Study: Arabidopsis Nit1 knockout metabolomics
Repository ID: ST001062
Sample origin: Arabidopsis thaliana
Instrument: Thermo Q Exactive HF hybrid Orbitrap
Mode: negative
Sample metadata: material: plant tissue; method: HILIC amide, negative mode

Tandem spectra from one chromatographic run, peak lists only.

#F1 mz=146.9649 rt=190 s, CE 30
strong (>30%): 61.987

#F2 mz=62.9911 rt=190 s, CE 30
strong (>30%): 62.984 62.991

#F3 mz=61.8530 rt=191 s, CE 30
strong (>30%): 61.987

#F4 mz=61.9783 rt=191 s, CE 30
strong (>30%): 61.987

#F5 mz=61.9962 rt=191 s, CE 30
strong (>30%): 61.987

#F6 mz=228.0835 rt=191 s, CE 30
strong (>30%): 61.987

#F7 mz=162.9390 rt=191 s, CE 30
strong (>30%): 61.987
medium (5-30%): 116.920

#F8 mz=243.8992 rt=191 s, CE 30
strong (>30%): 61.987 197.906 243.899
weak (<5%): 151.913

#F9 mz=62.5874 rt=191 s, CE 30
strong (>30%): 61.987
weak (<5%): 62.984 62.991

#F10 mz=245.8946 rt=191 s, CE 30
strong (>30%): 61.987 199.901 245.895

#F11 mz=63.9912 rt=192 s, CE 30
strong (>30%): 63.991

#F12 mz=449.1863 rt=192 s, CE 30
strong (>30%): 61.987

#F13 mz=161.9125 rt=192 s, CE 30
strong (>30%): 115.920
medium (5-30%): 61.987 161.913

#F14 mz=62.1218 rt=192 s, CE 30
strong (>30%): 61.987

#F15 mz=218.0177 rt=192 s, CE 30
strong (>30%): 53.911 58.020 88.039 92.107 97.894 116.928 125.012

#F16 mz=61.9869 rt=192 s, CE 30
strong (>30%): 61.987

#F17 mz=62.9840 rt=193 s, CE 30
strong (>30%): 62.984 62.991

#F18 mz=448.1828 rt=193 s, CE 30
strong (>30%): 61.987

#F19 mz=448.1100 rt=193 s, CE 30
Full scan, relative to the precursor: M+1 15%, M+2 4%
strong (>30%): 61.987

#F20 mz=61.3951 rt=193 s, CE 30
strong (>30%): 61.394 61.853
medium (5-30%): 61.579 61.590

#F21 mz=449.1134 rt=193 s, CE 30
strong (>30%): 61.987

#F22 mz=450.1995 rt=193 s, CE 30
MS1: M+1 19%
strong (>30%): 61.987
medium (5-30%): 63.991

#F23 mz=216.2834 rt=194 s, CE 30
strong (>30%): 61.987 109.936 188.894

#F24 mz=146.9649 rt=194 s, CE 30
strong (>30%): 61.987

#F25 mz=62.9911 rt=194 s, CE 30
strong (>30%): 62.984 62.991

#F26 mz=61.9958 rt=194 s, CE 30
strong (>30%): 61.987

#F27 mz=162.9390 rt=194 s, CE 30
strong (>30%): 61.987
medium (5-30%): 116.920

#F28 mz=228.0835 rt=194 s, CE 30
strong (>30%): 61.987

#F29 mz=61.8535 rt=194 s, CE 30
strong (>30%): 61.987

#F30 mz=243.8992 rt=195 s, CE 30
strong (>30%): 61.987 197.906 243.899
weak (<5%): 151.913

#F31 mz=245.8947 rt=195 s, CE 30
strong (>30%): 61.987 199.901 245.895
weak (<5%): 63.991 153.908

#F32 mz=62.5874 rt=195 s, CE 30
strong (>30%): 61.987
weak (<5%): 62.984 62.991

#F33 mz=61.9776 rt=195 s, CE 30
strong (>30%): 61.987

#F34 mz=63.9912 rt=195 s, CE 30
strong (>30%): 63.991

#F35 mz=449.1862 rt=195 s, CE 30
strong (>30%): 61.987

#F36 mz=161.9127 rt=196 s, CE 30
strong (>30%): 115.920
medium (5-30%): 61.987 161.913

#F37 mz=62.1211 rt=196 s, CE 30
strong (>30%): 61.987

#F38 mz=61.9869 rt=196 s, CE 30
strong (>30%): 61.987

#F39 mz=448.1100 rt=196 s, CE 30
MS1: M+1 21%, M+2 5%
strong (>30%): 61.987

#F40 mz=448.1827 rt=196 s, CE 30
strong (>30%): 61.987

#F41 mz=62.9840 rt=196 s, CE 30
strong (>30%): 62.984 62.991

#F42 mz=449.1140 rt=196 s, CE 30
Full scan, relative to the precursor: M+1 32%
strong (>30%): 61.987
weak (<5%): 62.984

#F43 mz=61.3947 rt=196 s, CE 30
strong (>30%): 61.393 61.397 61.852
medium (5-30%): 61.590

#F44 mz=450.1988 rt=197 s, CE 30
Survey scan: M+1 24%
strong (>30%): 61.987
weak (<5%): 63.991

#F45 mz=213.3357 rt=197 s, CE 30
strong (>30%): 61.987 103.919 149.912
medium (5-30%): 167.923 195.905

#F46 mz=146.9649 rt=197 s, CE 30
strong (>30%): 61.987

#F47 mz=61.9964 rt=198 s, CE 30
strong (>30%): 61.987

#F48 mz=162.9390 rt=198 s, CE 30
strong (>30%): 61.987
medium (5-30%): 116.920

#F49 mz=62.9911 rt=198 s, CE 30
strong (>30%): 62.984
medium (5-30%): 62.991

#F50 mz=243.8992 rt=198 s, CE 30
strong (>30%): 61.987 197.906 243.899
weak (<5%): 151.913

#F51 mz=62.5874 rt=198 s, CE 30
strong (>30%): 61.987
weak (<5%): 62.984 62.991

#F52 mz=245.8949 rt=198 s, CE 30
strong (>30%): 61.987 199.901 245.895

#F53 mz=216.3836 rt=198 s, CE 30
strong (>30%): 59.415 68.366 117.701 124.890 176.225 188.895

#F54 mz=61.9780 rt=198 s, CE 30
strong (>30%): 61.987

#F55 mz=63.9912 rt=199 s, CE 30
strong (>30%): 63.991

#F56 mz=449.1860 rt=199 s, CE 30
strong (>30%): 61.987
weak (<5%): 62.984

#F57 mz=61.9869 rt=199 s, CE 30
strong (>30%): 61.987

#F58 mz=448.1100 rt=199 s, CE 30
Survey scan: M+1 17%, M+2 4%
strong (>30%): 61.987

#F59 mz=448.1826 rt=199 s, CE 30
strong (>30%): 61.987

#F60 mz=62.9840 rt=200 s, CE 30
strong (>30%): 62.984 62.991

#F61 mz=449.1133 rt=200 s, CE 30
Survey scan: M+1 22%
strong (>30%): 61.987

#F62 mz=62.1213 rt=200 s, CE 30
strong (>30%): 61.987

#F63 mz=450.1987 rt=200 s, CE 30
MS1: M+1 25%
strong (>30%): 61.987
medium (5-30%): 63.991

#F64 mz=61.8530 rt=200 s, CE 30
strong (>30%): 61.987

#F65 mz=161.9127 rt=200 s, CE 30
strong (>30%): 115.920 161.913
medium (5-30%): 61.987

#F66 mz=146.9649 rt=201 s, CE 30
strong (>30%): 61.987

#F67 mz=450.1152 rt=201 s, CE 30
strong (>30%): 61.987
medium (5-30%): 63.991

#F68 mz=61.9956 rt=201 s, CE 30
strong (>30%): 61.987

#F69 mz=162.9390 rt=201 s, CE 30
strong (>30%): 61.987
medium (5-30%): 116.920

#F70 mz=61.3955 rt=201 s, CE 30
strong (>30%): 61.394 61.852
medium (5-30%): 61.590

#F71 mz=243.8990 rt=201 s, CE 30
strong (>30%): 61.987 197.906 243.899
weak (<5%): 151.913

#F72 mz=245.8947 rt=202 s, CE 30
strong (>30%): 61.987 199.901 245.895

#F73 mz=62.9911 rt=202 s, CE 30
strong (>30%): 62.984 62.991

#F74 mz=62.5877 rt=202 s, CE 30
strong (>30%): 61.987
weak (<5%): 62.984 62.991

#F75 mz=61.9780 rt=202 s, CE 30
strong (>30%): 61.987

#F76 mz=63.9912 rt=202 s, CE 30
strong (>30%): 63.991

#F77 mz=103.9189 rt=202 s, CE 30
strong (>30%): 103.919

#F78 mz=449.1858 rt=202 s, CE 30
strong (>30%): 61.987
weak (<5%): 62.984

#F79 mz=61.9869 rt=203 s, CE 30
strong (>30%): 61.987

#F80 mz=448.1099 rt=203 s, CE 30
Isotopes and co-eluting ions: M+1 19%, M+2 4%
strong (>30%): 61.987

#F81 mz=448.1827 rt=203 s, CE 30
strong (>30%): 61.987

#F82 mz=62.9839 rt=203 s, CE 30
strong (>30%): 62.984 62.991

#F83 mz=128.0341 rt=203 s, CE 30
strong (>30%): 128.034
weak (<5%): 81.931 89.115 121.958

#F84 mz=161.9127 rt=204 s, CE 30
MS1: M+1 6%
strong (>30%): 115.920
medium (5-30%): 61.987 161.913

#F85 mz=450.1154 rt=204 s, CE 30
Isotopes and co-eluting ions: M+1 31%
strong (>30%): 61.987
medium (5-30%): 63.991

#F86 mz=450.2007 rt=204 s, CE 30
strong (>30%): 61.987
medium (5-30%): 63.991

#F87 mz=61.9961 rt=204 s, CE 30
strong (>30%): 61.987

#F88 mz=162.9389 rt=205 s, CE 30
strong (>30%): 61.987
medium (5-30%): 116.920

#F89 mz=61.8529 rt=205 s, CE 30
strong (>30%): 61.987

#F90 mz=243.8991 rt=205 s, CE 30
strong (>30%): 61.987 197.906 243.899
weak (<5%): 151.913

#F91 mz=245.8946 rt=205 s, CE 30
strong (>30%): 61.987 199.901 245.895
